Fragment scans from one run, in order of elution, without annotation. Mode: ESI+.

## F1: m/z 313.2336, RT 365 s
313.2366	100
311.6655	9
304.7070	11
293.1558	10
282.7998	10
279.2352	10
255.2318	9
241.1622	9
225.1499	10
199.1721	10
195.1971	9
161.9842	14
155.1107	10
149.0584	19
143.0930	9
128.0316	9
106.0857	17
88.0759	12

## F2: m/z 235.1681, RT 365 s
235.1658	100
233.0721	42
202.1202	47
193.1280	34
190.9846	34
188.0401	41
179.1105	44
170.1213	26
155.0711	26
139.0720	51
119.0794	36
93.0680	33

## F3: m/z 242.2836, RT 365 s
242.2809	100
227.2067	25
190.0600	20
163.0201	21
147.9584	17
133.0964	20
113.0978	25
111.0397	27

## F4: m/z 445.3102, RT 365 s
445.3112	100
443.2624	11
443.2043	87
442.2349	4
427.3053	5
364.2611	7
357.2272	5
354.7855	5
317.1253	5
271.0208	7
261.1859	5
211.1611	6
201.1448	5
185.1239	5
177.0933	4
165.1667	5
142.9337	4
119.0881	6

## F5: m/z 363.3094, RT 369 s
268.2688	32
217.1563	30
213.2022	32
213.1065	30
201.1518	43
195.1205	68
177.1328	41
169.1864	29
163.0783	40
151.0988	29
135.1036	31
133.0807	52
127.1443	32
125.1283	37
99.1216	40
90.0569	29
89.0575	100
85.1034	33

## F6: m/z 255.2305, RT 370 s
255.2284	59
242.1106	79
219.2176	70
219.1087	77
210.1308	82
206.1074	79
195.1101	69
185.0047	70
175.0726	97
141.0834	73
131.0812	62
130.1384	84
129.0883	55
109.1063	66
93.0698	100
83.0854	93
81.0685	59

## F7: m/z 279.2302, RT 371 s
277.2178	54
245.2478	59
223.0961	58
209.1522	59
205.1837	52
191.1410	100
177.1751	49
174.1348	51
163.1494	53
149.1333	56
133.1031	57
123.0791	62
111.1263	69
109.0992	77
107.1118	62
95.8752	50
95.0842	98
87.0824	58

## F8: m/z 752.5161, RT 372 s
752.5084	100
749.7864	11
736.4449	10
735.4968	12
566.2729	10
487.5770	12
481.2118	12
451.2462	14
418.2264	11
385.2858	18
297.1503	10
287.1988	11
277.2206	23
265.1745	16
233.1901	17
191.1051	10
177.1117	16
133.0836	23

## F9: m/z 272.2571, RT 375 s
272.2550	100
270.3227	32
255.2320	25
255.1298	29
215.1163	29
211.1347	32
191.0612	30
175.1408	28
151.1158	34
129.0521	33
125.0993	40
123.1239	29
119.0857	25
111.1171	31
110.1031	26
109.1000	26
95.0788	30
91.0518	35

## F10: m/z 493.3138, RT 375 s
493.3134	100
491.2917	18
490.8110	10
445.2701	11
428.3736	10
419.1637	16
354.1823	10
348.2106	10
321.1732	10
235.1369	11
199.1268	11
194.0902	10
133.0860	15
123.1614	13
117.0919	11
110.0781	11
89.0561	12
80.0514	13

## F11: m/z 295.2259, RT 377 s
277.2133	98
259.2106	38
253.2092	43
207.1817	53
185.1371	41
179.1465	41
165.1307	44
161.1276	76
161.0991	44
151.1100	100
151.0890	46
149.1041	40
145.0828	37
139.0765	38
125.0985	69
123.0776	39
105.0683	44
83.0890	38

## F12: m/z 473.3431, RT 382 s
473.3433	100
471.2965	9
471.2172	8
470.3028	15
457.2503	8
384.1848	9
371.1985	9
289.1902	9
244.1781	8
239.9965	8
237.0308	10
236.1522	8
236.1407	9
195.1552	9
177.1593	9
109.1001	9
93.0717	8
85.0997	8

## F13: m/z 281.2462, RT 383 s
263.2356	100
245.2234	69
219.2114	72
169.1586	41
165.1339	59
162.1345	39
154.1736	52
147.1156	52
139.1461	56
135.1186	48
125.1329	43
119.0830	53
112.1231	38
111.1153	56
109.1034	94
97.1015	60
95.0890	45
83.0869	42

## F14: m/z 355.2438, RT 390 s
355.2479	100
353.3528	41
353.1838	24
353.1603	34
344.7214	31
331.3045	36
329.1994	25
317.2771	28
227.0177	25
148.0864	23
142.9359	43
129.0679	22
127.9277	27
112.1189	26
99.1137	27
95.0807	22
88.8855	30
81.0684	25

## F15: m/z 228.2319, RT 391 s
228.2298	100
215.1513	3
210.1596	17
208.0898	19
207.0616	15
205.1381	21
203.0649	20
195.0746	9
186.9918	12
177.0957	15
161.0562	18
139.1070	2
135.1775	11
133.1031	26
128.9663	12
127.1129	14
113.1378	16
88.0870	22

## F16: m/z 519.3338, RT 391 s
519.3354	100
517.3670	30
517.3113	13
481.3359	23
395.7271	12
319.2254	15
317.1248	12
288.1869	12
261.1341	21
251.2424	12
245.1407	22
227.1223	16
199.1252	12
177.1068	11
171.1181	12
143.0785	12
133.0853	19
89.0615	25

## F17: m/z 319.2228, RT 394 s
319.2198	100
316.0637	6
311.1528	8
302.2512	6
301.1497	7
289.1866	7
285.1779	7
283.2588	7
269.1582	8
267.2082	7
256.1978	7
256.1246	7
247.0941	7
224.2020	6
163.1138	8
135.1128	6
107.0438	7
95.0873	10

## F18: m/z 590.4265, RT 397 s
590.4322	100
588.4374	16
587.3984	15
574.3830	16
573.3912	23
559.6988	15
467.3760	14
293.2033	15
291.2304	21
273.2177	15
265.1588	15
244.1658	16
237.1564	27
177.1118	14
147.1084	15
133.0874	42
130.1135	14
89.0618	21

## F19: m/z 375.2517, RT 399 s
375.2466	100
373.3464	14
373.2525	25
359.2359	18
356.2581	16
353.2354	16
334.2102	12
319.2246	14
281.2384	14
276.2812	15
266.2182	17
255.1680	12
244.1284	14
228.1153	14
182.8721	14
169.2072	13
137.1347	13
111.0375	13

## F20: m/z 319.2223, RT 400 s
319.2195	100
317.2274	30
304.2903	37
303.2811	33
303.1574	68
298.1526	40
285.2416	33
283.2509	38
282.2447	34
263.0747	28
249.0918	35
221.0698	29
212.2019	31
211.2008	38
211.0856	29
173.1184	28
137.1282	40
95.0885	42

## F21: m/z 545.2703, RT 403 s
545.2723	100
542.4348	9
499.0027	9
497.3522	8
483.3466	9
465.3925	12
465.3630	10
329.2088	11
319.1702	8
291.2011	8
283.1704	12
266.1041	8
239.1406	8
183.1272	9
175.1225	8
146.0227	8
137.1303	8
89.0587	9

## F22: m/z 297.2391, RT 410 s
297.2400	100
279.2291	2
261.2177	2
259.0247	3
258.2447	3
240.8842	2
229.0770	3
219.2058	2
207.0473	2
204.1258	3
149.1333	2
135.1128	4
132.0594	3
131.0858	3
125.0104	2
122.1048	2
111.1169	2
83.0854	2

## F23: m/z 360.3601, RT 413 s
360.3578	100
358.3670	21
343.0217	12
327.3082	15
323.2569	12
315.0675	13
307.1854	13
301.2003	13
299.2674	17
271.1511	12
269.2999	12
268.3000	16
193.1164	17
175.1512	12
151.1451	13
119.0900	15
110.1134	13
91.0531	38

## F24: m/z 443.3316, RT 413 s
443.3298	100
441.3396	11
383.2397	11
346.2286	9
335.0679	9
329.8233	11
313.2495	9
299.1795	8
297.2605	8
278.1815	9
278.1450	11
276.1494	9
199.0930	9
172.0136	9
151.1084	9
146.0564	8
145.1042	8
135.1149	8

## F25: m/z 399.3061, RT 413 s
399.3065	100
383.3487	11
377.1929	13
373.2307	10
323.2497	12
311.2926	33
296.3038	17
287.2290	10
281.0668	12
261.0889	13
243.0980	11
221.1523	10
219.2114	10
163.1111	12
125.8764	11
109.1026	10
107.0684	18
95.0903	9

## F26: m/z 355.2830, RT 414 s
331.3043	100
324.2763	75
313.2908	63
297.2605	74
295.2828	67
249.0759	64
226.1945	66
159.8097	64
131.0887	70
130.0317	66
129.0791	66
115.0785	77
113.0746	72
110.1072	66
101.0405	64
99.0627	72
97.1013	63
77.0075	90

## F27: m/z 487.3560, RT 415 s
487.3578	100
467.3497	9
449.3524	8
430.2352	8
390.2494	7
368.7817	7
347.1653	7
329.1668	8
318.1927	7
299.1979	7
289.2001	8
281.2003	9
211.1318	7
178.0758	7
175.0672	8
161.1022	8
111.1179	9
93.0736	8

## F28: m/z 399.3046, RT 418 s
399.3071	100
380.2959	6
359.2960	6
341.2606	7
340.2701	9
339.2628	17
311.2919	20
298.1456	6
296.2903	7
271.2298	6
231.1878	7
209.1923	6
168.0866	6
163.0807	7
157.0077	6
129.0182	6
109.0668	6
97.1014	6

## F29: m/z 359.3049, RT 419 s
359.3039	88
316.3043	72
299.2686	58
296.1653	46
277.2213	40
269.3053	42
251.0788	40
210.1684	42
189.1598	43
173.1264	41
173.0924	40
163.0784	100
159.1046	44
157.1200	39
133.0849	40
107.0883	42
95.0789	48
91.0507	42

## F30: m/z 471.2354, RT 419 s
471.2382	100
469.2457	5
464.3188	6
461.8187	6
455.3439	7
392.3468	6
391.3418	14
347.8475	6
311.2864	6
254.1594	7
246.1298	6
196.1229	7
195.1144	7
188.1094	7
179.0748	6
133.0851	6
89.0597	10
85.1034	6

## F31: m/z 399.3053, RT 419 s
399.3041	100
397.1938	10
380.1839	11
371.2217	10
369.1869	15
333.2770	10
311.2982	16
297.2919	10
271.1679	11
267.2767	10
254.2703	9
252.2520	11
238.2413	9
221.1409	10
219.1795	9
179.0802	11
175.1358	12
83.0891	10

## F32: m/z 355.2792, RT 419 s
355.2800	100
349.3163	21
338.1906	17
337.2768	31
331.3014	34
324.6923	17
303.7498	18
279.2174	13
263.2007	14
245.2281	13
239.1320	13
165.0236	14
151.1082	12
147.0891	14
127.0959	13
123.1196	14
122.0895	17
115.0867	22

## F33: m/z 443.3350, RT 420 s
443.3364	100
441.2817	16
397.1868	16
351.1920	11
348.3162	12
311.2826	14
299.2657	11
299.2141	11
285.2383	17
253.2567	18
221.1230	12
172.9307	15
149.1405	12
133.0847	13
127.1397	11
127.0770	11
93.0711	13
85.0282	12

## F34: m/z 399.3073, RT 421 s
399.3078	100
362.2298	21
359.1981	23
350.1831	23
333.7051	24
311.3018	19
311.1037	17
217.1972	17
215.1892	25
199.0763	18
181.0887	19
167.1395	17
143.1094	27
133.0870	22
123.0798	18
121.1030	23
111.1129	20
109.1000	22

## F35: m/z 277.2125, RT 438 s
277.2100	100
273.3196	20
258.0245	16
255.0761	46
254.8571	5
254.7873	27
253.3171	31
252.1730	38
251.0127	24
235.1616	23
232.8202	36
205.1041	16
183.1331	28
181.0354	24
159.1147	30
153.0478	40
149.0218	72
117.0684	7

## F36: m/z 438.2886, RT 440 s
438.2887	100
435.3261	8
427.8075	12
418.3429	7
382.3196	7
369.2897	7
351.2665	7
328.2047	8
308.2108	7
307.2623	9
232.0719	11
211.1116	7
191.1932	11
178.1369	7
177.1102	19
166.0901	7
133.0853	7
89.0603	18

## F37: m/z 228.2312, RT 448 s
228.2292	100
210.2231	16
210.1568	19
209.1868	18
182.1927	12
174.9569	14
149.1309	18
138.0073	6
137.0887	19
132.0480	7
127.1085	7
125.0972	16
108.0458	11

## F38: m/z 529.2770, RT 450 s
529.2797	100
527.3197	7
511.3619	9
485.2844	6
450.3903	15
449.3778	8
425.3058	8
313.3131	6
283.2643	6
239.1449	8
239.0888	6
229.1281	6
226.9428	6
215.1834	5
177.1248	5
164.1054	6
121.0667	6
85.0942	6

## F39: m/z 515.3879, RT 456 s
515.3875	100
513.3655	25
513.3590	26
507.7000	13
485.9587	11
479.3032	11
453.3360	14
447.0376	12
397.2439	11
381.1025	11
354.2457	15
255.1709	10
251.8129	10
251.1792	13
211.1086	10
200.1041	11
183.0951	12
148.0863	10

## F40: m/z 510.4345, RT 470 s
508.3738	69
494.4066	39
493.4034	100
455.3149	35
441.3357	44
395.7231	35
365.2649	35
356.2916	36
285.1802	38
232.1318	39
225.2568	35
188.1010	37
177.1101	58
166.0900	47
153.1558	39
134.0924	41
125.0904	38
97.0994	52

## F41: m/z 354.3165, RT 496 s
354.3156	100
349.3072	33
335.2866	20
332.3123	19
332.3003	19
331.3005	93
314.2983	24
313.2858	44
244.1190	18
202.9545	18
148.0888	18
147.0842	22
131.0885	19
117.0686	30
113.0780	34
111.1129	19
101.0397	24
97.0475	19

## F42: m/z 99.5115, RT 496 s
98.0075	97
97.0035	100
77.0006	70

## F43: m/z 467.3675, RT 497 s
467.3694	100
465.3712	19
465.3637	34
465.3022	40
465.2721	24
449.2978	22
424.3283	25
413.3747	21
321.9076	20
193.1194	21
181.0593	20
172.1103	22
168.1150	21
167.0136	19
166.1033	20
163.1239	25
109.0959	21
81.0774	20

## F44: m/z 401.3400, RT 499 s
401.3437	100
399.8073	28
399.3002	34
399.2559	29
385.2045	22
384.3352	25
343.2360	26
296.2988	23
277.7578	22
253.1621	28
231.1217	22
189.1648	23
186.0608	22
181.0435	29
177.1277	23
170.1083	24
163.1140	27
159.1225	23

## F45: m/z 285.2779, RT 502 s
269.2500	69
267.2021	69
261.8997	70
249.1487	72
238.8740	77
235.1404	73
222.8708	77
219.1796	85
216.9427	100
203.1332	86
159.1398	80
137.1307	77
109.1043	69
105.0481	72
103.0730	86
95.0809	88
89.0525	78
87.8615	82

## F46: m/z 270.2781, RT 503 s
270.2772	100
254.8696	5
254.1497	21
252.2771	29
240.7731	16
219.0322	4
212.0891	19
203.0593	14
189.1510	23
180.7813	20
135.0019	29
84.0850	24

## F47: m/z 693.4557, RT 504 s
693.4605	100
691.5264	38
691.4624	35
690.4877	29
613.3298	23
598.4007	24
593.3597	23
554.3687	36
505.3219	30
423.2177	23
398.7583	34
312.2304	25
309.2908	24
256.2011	23
251.1732	26
238.1829	23
192.1676	28
173.1130	25

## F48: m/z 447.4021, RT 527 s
445.3218	98
445.2930	60
445.2504	55
445.2394	64
441.8029	73
382.3325	58
381.3304	85
205.0865	62
199.1574	59
195.1187	100
184.8475	56
177.1123	75
176.1443	56
167.0339	60
162.9866	65
133.0852	57
114.1346	52
113.1292	53

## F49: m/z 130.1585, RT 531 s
130.1571	100
126.9650	9
120.0231	13
116.9694	9
115.9589	9
111.0199	26
109.0274	4
100.0281	4
87.0509	13

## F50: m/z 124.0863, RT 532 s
124.0863	100
124.0498	5
124.0336	11
123.9923	5
123.9628	4
123.0933	7
123.0599	5

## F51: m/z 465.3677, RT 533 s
465.3689	100
463.4115	6
448.4017	14
432.0390	6
390.3436	6
347.2134	7
298.8634	7
290.1711	7
283.1203	6
193.1193	7
187.8490	7
150.0596	7
149.0580	7
133.0918	8
127.1688	7
109.0688	7
100.0519	7
89.0627	7

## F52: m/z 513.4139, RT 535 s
513.4092	98
511.4009	100
510.8481	26
504.7931	24
489.7996	38
469.3719	25
396.7798	27
367.3366	26
332.9140	25
285.1981	26
267.2570	25
250.2540	32
231.0869	25
190.8745	26
140.1476	26
125.1105	29
104.0723	26
88.0814	27

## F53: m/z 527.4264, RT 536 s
527.4255	100
519.3631	5
503.8155	5
458.1518	5
385.3449	4
383.3803	5
299.2555	5
285.2552	6
275.2091	6
273.1617	7
240.1935	5
235.1340	5
175.1039	5
167.1040	5
149.1309	5
135.0920	4
133.0829	5
109.1021	5

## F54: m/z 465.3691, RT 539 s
465.3726	100
463.3642	24
450.3903	25
383.1472	28
342.2938	36
318.7131	32
276.1566	24
264.2629	25
242.9745	24
231.1156	30
184.9102	36
183.2192	32
171.1365	25
159.9684	24
139.0345	29
115.0745	26
112.0748	41
89.0562	38

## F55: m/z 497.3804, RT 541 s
497.3781	100
495.3944	7
495.3151	6
494.5058	6
493.7149	6
480.3959	9
472.9742	8
455.3080	25
390.7086	7
347.1316	7
261.9375	6
244.7931	7
221.1463	6
184.8935	7
171.0243	6
151.0693	6
121.1006	6
109.0895	7

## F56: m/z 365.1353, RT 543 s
365.1376	100
363.3394	12
363.2640	25
363.1931	21
343.6705	15
326.8988	22
307.1197	22
303.1403	22
299.0527	14
281.1006	15
265.2438	18
243.1139	16
215.7584	27
185.8791	14
184.8876	17
179.0881	17
135.1175	20
90.9761	21

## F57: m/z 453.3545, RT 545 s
453.3513	100
437.1923	53
430.2556	66
415.1886	60
413.2855	76
408.3738	54
299.1795	53
274.1151	56
229.1370	59
218.9290	69
191.1298	51
189.0223	52
187.1521	63
173.1209	49
162.1301	70
151.1500	66
99.1156	49
98.9810	61

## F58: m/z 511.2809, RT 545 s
511.2838	34
485.3366	13
466.4861	12
457.7727	13
307.7815	12
274.8165	16
252.2673	12
216.1875	12
211.1346	15
195.0967	12
186.1445	13
177.1106	13
171.0992	15
144.9366	14
142.9390	100
141.9109	13
133.0640	17
124.0808	14

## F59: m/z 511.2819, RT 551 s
509.5980	12
508.5869	11
470.3565	11
318.3232	11
299.8479	21
257.2718	13
254.2960	16
254.2535	14
235.0065	18
226.2095	12
213.1330	15
211.1583	12
144.9376	16
143.9361	12
142.9387	100
133.0965	13
101.0609	13
91.0578	15

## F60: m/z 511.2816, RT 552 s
489.8036	20
487.8160	16
470.3234	25
469.4233	18
469.3216	27
442.8822	14
381.1763	13
329.1163	14
320.7992	14
299.2587	13
297.1956	15
282.2556	13
272.2523	17
254.2438	20
160.9503	18
142.9392	100
133.0824	16
129.0588	12

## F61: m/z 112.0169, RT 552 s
112.0157	100
109.0232	72
107.0109	62
100.0141	64
97.0054	80

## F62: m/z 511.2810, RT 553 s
511.2764	43
508.4060	19
473.5098	17
471.3105	41
469.3341	45
429.1999	17
426.7940	23
356.1631	16
337.1045	16
330.1657	17
264.2619	18
244.2115	17
226.2001	18
147.1103	19
144.9292	16
142.9371	100
133.0844	19
98.9729	17

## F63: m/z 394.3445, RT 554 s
394.3426	100
370.9255	17
350.1971	23
324.3365	17
310.2234	21
300.8903	17
287.7948	17
287.2757	20
244.1152	18
241.1673	23
240.8927	17
216.9213	24
203.0304	17
180.0891	18
157.0933	20
133.0981	19
105.0681	17
86.0926	18

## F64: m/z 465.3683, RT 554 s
465.3615	100
463.4460	38
463.3077	56
463.2278	41
403.1714	51
360.3358	62
353.3214	47
341.0615	46
327.1602	47
326.8726	44
316.2219	42
315.0458	47
282.8153	43
240.1435	50
233.0468	38
227.0709	49
195.1241	57
93.0676	55

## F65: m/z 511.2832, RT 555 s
511.2790	38
508.5799	25
470.3322	35
469.3635	28
469.3218	76
466.4429	28
399.1665	25
389.2835	24
371.2592	37
270.2581	34
217.9212	30
203.0901	29
147.1274	26
143.9380	42
143.0236	29
142.9359	100
125.1258	27
118.1438	32

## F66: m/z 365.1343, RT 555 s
365.1362	100
363.2175	26
336.9043	21
328.2114	21
319.2661	21
298.8562	22
265.1387	20
252.8801	21
251.1539	20
250.9145	20
231.0153	21
195.1077	19
183.0277	32
173.0083	25
168.0400	25
148.9753	30
109.1040	24
89.0616	21

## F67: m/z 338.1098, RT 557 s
336.1973	63
336.1026	72
307.0986	40
295.0270	70
286.1523	66
272.2622	36
263.0974	19
261.0603	78
235.1584	67
214.0680	79
200.9375	31
156.0279	73
103.0386	100

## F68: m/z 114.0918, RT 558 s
114.0910	100
102.0081	30
97.8669	23

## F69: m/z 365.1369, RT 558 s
365.1341	100
363.1726	25
352.2658	10
349.3059	15
339.1123	16
318.8264	12
307.1474	11
305.1475	16
295.1056	11
294.1468	13
258.1936	9
245.0331	14
238.0939	13
226.9518	9
219.0263	9
153.0010	14
133.9668	14
129.9888	10

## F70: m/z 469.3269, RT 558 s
467.5314	64
467.3929	33
466.8044	43
451.3903	51
410.2484	35
340.2994	43
320.8671	33
290.1747	39
287.7957	35
216.9103	40
205.0983	34
189.0034	39
187.9745	37
172.1171	100
151.1452	39
125.0327	43
114.0680	67
90.9760	49

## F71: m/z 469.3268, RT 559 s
469.3219	100
467.5237	34
467.2871	26
467.2548	25
466.5227	31
460.2726	24
431.3406	16
431.3076	18
408.0564	18
330.9868	17
329.1665	26
283.1636	23
267.1137	22
209.1059	23
197.9502	19
184.1294	18
183.9945	23
109.0978	22

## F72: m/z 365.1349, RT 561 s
365.1339	100
363.3273	17
363.1778	17
350.2012	31
306.1478	22
304.6991	23
296.0825	20
281.0533	18
263.1227	21
252.8789	19
243.1009	22
229.0375	20
218.9200	18
191.0692	23
189.0112	19
171.0398	20
80.9484	34
78.9842	31

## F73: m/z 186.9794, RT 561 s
163.9618	36
161.9730	9
145.9540	30
145.1640	17
142.9998	27
141.9842	23
139.9685	30
137.9766	37
137.9603	19
135.9665	33
119.9734	100
118.9645	32
101.9637	64

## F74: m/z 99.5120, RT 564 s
99.5104	100
98.0054	46
97.0133	62
88.0030	49

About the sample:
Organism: Homo sapiens
MS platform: maXis
This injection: material: skin swab, middle finger; extract: ethanol-water (1:1); clinical group: healthy; method: C18 reverse phase, ESI positive, maXis Impact HD
Project: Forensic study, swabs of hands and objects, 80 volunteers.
